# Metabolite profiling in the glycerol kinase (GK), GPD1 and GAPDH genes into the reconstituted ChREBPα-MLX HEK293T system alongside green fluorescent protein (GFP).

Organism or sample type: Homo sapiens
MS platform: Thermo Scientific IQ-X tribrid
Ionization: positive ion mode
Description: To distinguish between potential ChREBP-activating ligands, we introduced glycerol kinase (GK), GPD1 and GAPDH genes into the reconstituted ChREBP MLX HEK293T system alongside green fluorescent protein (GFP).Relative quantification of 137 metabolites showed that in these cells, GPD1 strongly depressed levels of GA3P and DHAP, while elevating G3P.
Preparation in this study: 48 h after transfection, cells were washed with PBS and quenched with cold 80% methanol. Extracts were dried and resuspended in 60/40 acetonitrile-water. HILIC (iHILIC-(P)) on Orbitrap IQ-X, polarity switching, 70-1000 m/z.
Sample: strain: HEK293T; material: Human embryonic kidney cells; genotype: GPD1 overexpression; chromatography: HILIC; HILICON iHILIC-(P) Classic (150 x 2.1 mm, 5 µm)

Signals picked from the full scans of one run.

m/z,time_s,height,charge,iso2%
932.705,893,8.8e4,-,-
447.851,893,8.6e4,1,-
356.914,893,8.2e4,-,-
716.831,893,7.9e4,-,-
170.951,893,6.6e4,-,-
234.907,893,6.3e4,-,-
848.723,893,6.1e4,-,-
234.904,893,6.0e4,-,-
84.911,893,5.6e4,-,-
800.813,893,5.6e4,-,-
760.795,893,5.4e4,-,-
274.897,893,4.2e4,-,-
292.877,893,3.9e4,-,-
226.905,893,3.7e4,-,-
554.816,893,3.3e4,-,-
128.957,895,3.0e5,-,-
764.740,895,2.0e5,1,-
804.759,895,1.7e5,1,-
698.768,895,1.4e5,-,-
250.950,895,1.2e5,-,-
168.938,895,6.5e4,-,-
738.813,895,6.3e4,-,-
910.723,895,6.2e4,-,-
884.795,895,5.8e4,-,-
968.777,895,5.6e4,-,-
274.893,895,5.1e4,-,-
976.668,895,5.0e4,-,-
870.705,895,4.8e4,-,-
296.919,898,6.2e5,1,2
314.904,898,6.1e5,1,-
424.865,898,5.9e5,1,3
402.884,898,5.5e5,1,2
636.794,898,4.5e5,1,3
592.804,898,4.5e5,-,-
658.776,898,4.4e5,1,-
354.896,898,3.8e5,1,-
252.929,898,3.8e5,-,-
530.830,898,3.1e5,1,-
486.865,898,2.7e5,1,-
614.812,898,2.6e5,1,-
